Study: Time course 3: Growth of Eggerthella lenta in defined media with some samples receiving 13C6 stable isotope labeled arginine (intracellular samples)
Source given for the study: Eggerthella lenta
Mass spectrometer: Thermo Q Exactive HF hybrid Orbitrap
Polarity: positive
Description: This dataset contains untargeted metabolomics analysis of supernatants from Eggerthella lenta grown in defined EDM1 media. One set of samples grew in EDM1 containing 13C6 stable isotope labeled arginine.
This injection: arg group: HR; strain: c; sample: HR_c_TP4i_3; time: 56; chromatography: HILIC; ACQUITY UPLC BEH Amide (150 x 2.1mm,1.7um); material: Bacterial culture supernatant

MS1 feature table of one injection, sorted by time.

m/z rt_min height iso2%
196.1881 1.34 9.8e4 -
164.1365 1.34 9.3e4 -
254.9688 1.34 8.5e4 -
90.5072 1.34 7.8e4 -
93.0740 1.34 7.0e4 -
157.1701 1.34 6.9e4 -
313.1439 1.34 5.3e4 -
114.4344 1.35 2.6e5 -
213.2128 1.35 2.2e5 -
214.9722 1.35 2.1e5 -
195.9937 1.35 1.8e5 -
90.0915 1.35 7.0e4 -
311.2695 1.35 6.5e4 -
96.0809 1.36 4.5e5 -
113.7499 1.36 2.6e5 -
326.0929 1.36 2.4e5 -
327.1740 1.36 1.8e5 -
168.1579 1.36 1.6e5 -
309.2539 1.36 1.3e5 -
449.8145 1.36 9.0e4 -
155.1181 1.36 8.0e4 -
228.1052 1.36 7.4e4 -
84.0446 1.36 6.3e4 -
79.0544 1.36 5.9e4 -
141.9999 1.36 5.8e4 -
200.0741 1.36 5.6e4 -
230.1756 1.37 5.8e5 -
212.1651 1.37 4.2e5 -
154.9671 1.37 1.4e5 -
214.0640 1.37 1.4e5 -
328.0908 1.37 1.3e5 -
330.2464 1.37 9.5e4 -
196.1189 1.37 7.3e4 -
438.3793 1.37 6.9e4 -
91.0544 1.37 6.7e4 -
119.0716 1.37 6.6e4 -
183.0300 1.39 1.0e5 -
221.2018 1.39 1.2e5 -
214.9778 1.39 7.2e4 -
505.7495 1.39 6.8e4 -
168.9199 1.39 4.3e4 -
538.7235 1.40 2.0e5 -
390.7978 1.40 7.9e4 -
147.0555 1.40 7.7e4 -
285.2905 1.40 6.1e4 -
173.1285 1.40 4.2e4 -
141.9525 1.41 3.1e5 -
198.1770 1.41 2.3e5 -
216.1600 1.41 1.6e5 -
284.0584 1.42 1.4e5 -
182.9690 1.42 1.1e5 -
143.1544 1.42 1.1e5 -
214.0602 1.42 1.0e5 -
126.1280 1.42 9.6e4 -
197.1674 1.42 7.9e4 -
141.9714 1.42 7.9e4 -
109.0225 1.42 7.7e4 -
211.1805 1.42 6.1e4 -
536.7277 1.42 5.3e4 -
232.1134 1.42 4.8e4 -
114.9352 1.42 4.5e4 -
174.0552 1.43 2.7e5 -
209.1383 1.44 1.9e5 -
336.8032 1.44 5.3e4 -
210.1850 1.44 4.2e4 -
138.0916 1.45 2.9e5 -
214.1192 1.45 1.1e5 -
304.9025 1.45 7.1e4 -
357.8239 1.45 7.1e4 -
309.8955 1.45 6.3e4 -
169.1702 1.46 2.9e5 -
99.0138 1.46 8.0e4 -
117.9597 1.46 7.2e4 -
233.1220 1.46 7.1e4 -
139.9925 1.46 5.7e4 -
218.0911 1.46 5.7e4 -
235.0261 1.46 5.6e4 -
186.1685 1.46 4.9e4 -
176.1440 1.46 4.9e4 -
156.1385 1.46 4.3e4 -
214.1499 1.47 3.3e5 -
124.1123 1.47 2.6e5 -
193.1700 1.47 2.4e5 -
96.0445 1.47 1.2e5 -
184.1337 1.47 1.1e5 -
140.9668 1.47 8.3e4 -
175.0869 1.47 7.7e4 -
273.2537 1.47 6.9e4 -
94.0653 1.47 6.4e4 -
177.9801 1.47 6.3e4 -
181.0151 1.47 6.0e4 -
159.0268 1.47 5.8e4 -
130.0501 1.47 5.0e4 -
128.9632 1.47 4.4e4 -
137.9986 1.47 4.0e4 -
198.1770 1.48 2.6e5 -
144.0657 1.48 8.4e4 -
482.4059 1.48 4.7e4 -
117.9799 1.48 1.3e5 -
408.7880 1.48 1.1e5 -
330.3371 1.48 1.1e5 -
117.0740 1.48 8.3e4 -
505.7504 1.48 7.4e4 -
200.0746 1.48 6.4e4 -
106.0501 1.48 5.5e4 -
82.2277 1.48 4.9e4 -
355.9332 1.48 4.8e4 -
183.9623 1.48 4.4e4 -
184.9895 1.49 1.5e5 -
99.0137 1.49 1.0e5 -
214.1280 1.49 8.5e4 -
73.0843 1.49 7.4e4 -
182.9684 1.49 6.8e4 -
651.6808 1.49 5.1e4 -
153.1390 1.49 4.7e4 -
182.9977 1.50 1.1e5 -
302.9161 1.50 4.6e4 -
214.0588 1.51 1.8e5 -
97.0398 1.51 1.1e5 -
197.1676 1.51 9.3e4 -
112.0758 1.51 9.0e4 -
99.9693 1.51 8.8e4 -
231.1030 1.51 6.1e4 -
213.9739 1.51 5.2e4 -
173.1285 1.51 4.8e4 -
88.0952 1.51 4.6e4 -
196.1218 1.51 4.3e4 -
74.0942 1.52 2.5e5 -
214.1226 1.52 1.3e5 -
217.0979 1.52 6.7e4 -
145.1054 1.52 5.0e4 -
390.8381 1.52 4.8e4 -
99.0555 1.52 4.5e4 -
183.9848 1.53 1.6e5 -
113.0711 1.54 6.4e4 -
214.0491 1.56 7.0e4 -
105.0700 1.56 4.7e4 -
270.0425 1.56 1.0e5 -
197.1687 1.56 7.3e4 -
198.1493 1.57 4.8e5 -
272.2950 1.57 2.5e5 -
214.0670 1.57 2.2e5 -
302.2695 1.57 2.1e5 -
144.9759 1.57 1.3e5 -
118.9675 1.57 1.2e5 -
196.1554 1.57 1.2e5 -
110.5219 1.57 1.1e5 -
183.0011 1.57 8.9e4 -
217.0979 1.57 7.0e4 -
141.9995 1.57 7.0e4 -
298.8931 1.57 5.3e4 -
176.1439 1.57 5.2e4 -
137.9644 1.57 4.0e4 -
141.9690 1.58 1.2e5 -
187.9813 1.58 8.4e4 -
88.9685 1.58 6.2e4 -
277.8605 1.58 5.7e4 -
220.1705 1.58 5.5e4 -
137.9986 1.58 3.8e4 -
170.1177 1.60 2.3e5 -
188.1286 1.60 1.1e5 -
214.1328 1.60 7.6e4 -
215.1506 1.60 4.4e4 -
136.1123 1.61 1.5e5 -
330.2467 1.61 6.7e4 -
394.3527 1.61 4.2e4 -
79.0213 1.62 2.1e5 -
337.1212 1.62 6.1e4 -
99.0554 1.62 5.8e4 -
89.0711 1.62 4.8e4 -
119.9753 1.62 4.5e4 -
214.0351 1.63 2.6e5 -
214.1188 1.63 1.2e5 -
99.9692 1.63 1.0e5 -
214.1296 1.63 5.5e4 -
88.0952 1.63 5.3e4 -
388.3428 1.63 5.0e4 -
177.1123 1.63 4.6e4 -
161.9736 1.63 4.1e4 -
212.1493 1.64 2.5e5 -
140.1073 1.64 2.0e5 -
304.8921 1.64 1.1e5 -
110.0602 1.64 7.7e4 -
194.1181 1.64 6.0e4 -
131.1626 1.64 4.9e4 -
240.1811 1.65 5.6e5 -
316.3214 1.65 1.8e5 -
89.0598 1.65 1.4e5 -
133.0862 1.65 1.0e5 -
390.7978 1.65 4.2e4 -
122.9642 1.65 4.2e4 -
165.1390 1.65 3.7e4 -
103.9578 1.65 4.2e4 -
141.9528 1.66 2.9e5 -
228.1052 1.66 7.1e4 -
196.1554 1.67 3.5e5 -
214.1474 1.67 3.4e5 -
354.9324 1.67 1.4e5 -
99.0137 1.67 8.4e4 -
99.9481 1.67 7.5e4 -
178.1595 1.67 6.8e4 -
152.0708 1.67 6.4e4 -
194.1594 1.67 4.9e4 -
257.1795 1.67 4.8e4 -
184.0969 1.68 3.0e5 -
168.1234 1.68 2.0e5 -
248.8630 1.68 6.8e4 -
110.5219 1.68 6.6e4 -
103.1311 1.68 6.1e4 -
97.9325 1.68 3.7e4 -
184.9895 1.69 1.5e5 -
214.9776 1.69 1.0e5 -
213.2077 1.69 1.0e5 -
214.0515 1.69 7.4e4 -
99.9690 1.69 6.9e4 -
168.9199 1.69 4.4e4 -
284.2071 1.70 1.1e5 -
314.0147 1.70 4.7e4 -
256.1759 1.71 4.3e5 -
200.1279 1.71 1.2e5 -
124.0759 1.71 1.2e5 -
99.0999 1.71 6.9e4 -
357.3478 1.71 6.0e4 -
174.0551 1.71 5.0e4 -
159.0268 1.71 4.8e4 -
220.1329 1.71 4.6e4 -
494.8123 1.71 4.5e4 -
145.1054 1.71 4.3e4 -
261.1441 1.71 4.2e4 -
123.0555 1.72 3.2e5 -
214.1197 1.72 9.3e4 -
198.1960 1.72 8.1e4 -
74.1088 1.72 7.9e4 -
217.0980 1.72 6.8e4 -
197.1688 1.72 6.3e4 -
355.8768 1.72 4.8e4 -
316.7974 1.72 4.7e4 -
98.9659 1.72 4.3e4 -
332.3163 1.73 3.8e5 -
284.3319 1.73 1.8e5 -
74.0850 1.73 1.0e5 -
182.9402 1.73 9.8e4 -
196.1195 1.73 8.1e4 -
118.9430 1.73 8.1e4 -
106.0500 1.73 6.4e4 -
394.3528 1.73 6.2e4 -
438.3795 1.73 4.7e4 -
99.0918 1.73 4.7e4 -
147.0636 1.73 4.6e4 -
183.9622 1.73 4.1e4 -
214.1441 1.73 2.0e5 -
283.1755 1.73 1.2e5 -
182.9731 1.73 1.1e5 -
77.9989 1.73 6.7e4 -
221.9939 1.73 6.6e4 -
234.1153 1.73 6.6e4 -
88.0951 1.73 4.1e4 -
127.9755 1.73 4.0e4 -
156.1021 1.74 9.2e4 -
84.0446 1.74 5.0e4 -
128.9631 1.74 4.7e4 -
300.2021 1.75 4.9e5 -
61.0399 1.75 3.1e5 -
226.0123 1.75 1.6e5 -
174.1129 1.75 6.4e4 -
273.2537 1.75 4.8e4 -
129.1023 1.75 4.7e4 -
114.9352 1.75 4.1e4 -
146.0602 1.76 3.4e5 -
214.0610 1.76 1.0e5 -
93.0449 1.76 5.6e4 -
228.2323 1.76 5.5e4 -
248.1287 1.79 1.1e5 -
112.0952 1.79 3.7e4 -
181.0151 1.80 5.3e4 -
161.9735 1.80 3.8e4 -
214.1262 1.81 6.5e4 -
103.1312 1.81 4.5e4 -
214.0356 1.81 1.7e5 -
196.2203 1.81 7.6e4 -
298.1343 1.81 6.5e4 -
298.8932 1.81 4.2e4 -
127.0869 1.81 4.0e4 -
344.2283 1.82 3.1e5 -
141.9895 1.82 1.0e5 -
245.2670 1.82 9.9e4 -
99.0137 1.82 7.7e4 -
196.1836 1.82 7.5e4 -
219.0484 1.82 4.7e4 -
159.1494 1.82 4.3e4 -
90.0915 1.82 3.9e4 -
112.0758 1.82 3.9e4 -
196.1805 1.83 2.3e5 -
144.9886 1.83 1.5e5 -
214.1158 1.83 1.5e5 -
215.1051 1.83 1.3e5 -
198.1961 1.83 9.7e4 -
146.9874 1.83 8.6e4 -
182.9688 1.83 6.2e4 -
218.1537 1.83 6.1e4 -
105.0700 1.83 5.3e4 -
104.9591 1.83 4.8e4 -
90.5071 1.83 4.5e4 -
142.9870 1.83 3.9e4 -
158.0348 1.83 3.7e4 -
100.9321 1.84 3.5e5 -
214.1470 1.84 2.8e5 -
140.9668 1.84 6.6e4 -
404.8167 1.84 5.6e4 -
170.9613 1.84 4.9e4 -
88.9685 1.84 4.3e4 -
221.0114 1.85 1.4e5 -
318.9082 1.85 7.9e4 -
158.0813 1.85 4.4e4 -
131.1627 1.85 4.1e4 -
200.2373 1.86 8.3e4 -
228.0083 1.86 6.3e4 -
388.2546 1.87 2.1e5 -
122.0904 1.87 1.8e5 -
122.0711 1.87 9.6e4 -
108.5176 1.87 7.1e4 -
214.2053 1.87 4.4e4 -
115.9643 1.88 1.7e5 -
214.1225 1.88 1.0e5 -
141.9280 1.88 9.2e4 -
214.0605 1.88 8.5e4 -
74.0852 1.88 8.3e4 -
208.1543 1.88 7.0e4 -
314.0146 1.88 5.9e4 -
214.2110 1.88 5.9e4 -
416.3739 1.88 5.8e4 -
223.0544 1.88 5.2e4 -
337.1215 1.88 4.0e4 -
92.0892 1.89 5.0e4 -
214.1355 1.89 4.6e4 -
96.9611 1.90 1.4e5 -
107.0731 1.90 7.8e4 -
179.0644 1.90 4.5e4 -
77.9988 1.91 7.2e4 -
248.8628 1.91 5.7e4 -
356.0444 1.91 5.6e4 -
105.0700 1.91 4.7e4 -
168.9199 1.91 4.5e4 -
432.2812 1.94 1.2e5 -
281.2951 1.94 9.9e4 -
214.0297 1.95 2.8e5 -
246.1523 1.95 2.8e5 -
214.1442 1.95 2.2e5 -
214.1157 1.95 1.8e5 -
99.0138 1.95 8.3e4 -
187.9812 1.95 7.1e4 -
155.1181 1.95 4.2e4 -
273.2538 1.95 4.0e4 -
230.2479 1.96 2.0e5 -
329.3167 1.96 1.1e5 -
182.9404 1.96 8.7e4 -
220.1704 1.96 5.7e4 -
343.2122 1.96 4.8e4 -
144.9505 1.96 4.0e4 -
182.9758 1.97 2.4e5 -
182.9778 1.97 2.1e5 -
148.1123 1.97 9.1e4 -
140.9666 1.97 7.4e4 -
214.1303 1.97 6.1e4 -
227.1756 1.97 3.2e5 -
198.1769 1.97 2.2e5 -
214.9721 1.97 1.7e5 -
476.3074 1.97 8.8e4 -
182.9698 1.97 8.4e4 -
217.0980 1.97 5.6e4 -
233.1220 1.97 5.6e4 -
127.0868 1.97 4.0e4 -
141.4847 1.97 3.7e4 -
183.0312 1.98 8.0e4 -
112.0759 1.98 4.5e4 -
146.0967 1.98 4.5e4 -
80.0496 1.98 4.1e4 -
196.9435 1.98 4.0e4 -
140.9669 1.99 6.2e4 -
99.0555 1.99 4.6e4 -
394.3530 1.99 4.6e4 -
183.9851 2.02 1.5e5 -
215.1055 2.02 1.1e5 -
214.1191 2.02 1.1e5 -
144.9770 2.02 7.6e4 -
313.1437 2.02 5.4e4 -
330.3006 2.02 5.3e4 -
213.9744 2.02 5.1e4 -
509.7210 2.02 4.9e4 -
109.0225 2.02 4.6e4 -
183.9623 2.02 4.4e4 -
161.9736 2.02 4.4e4 -
146.0273 2.02 3.6e4 -
214.1090 2.03 3.0e5 -
128.1184 2.03 1.5e5 -
242.0112 2.03 1.0e5 -
111.9846 2.03 8.3e4 -
145.0145 2.03 4.8e4 -
151.0966 2.03 4.3e4 -
147.0555 2.03 4.0e4 -
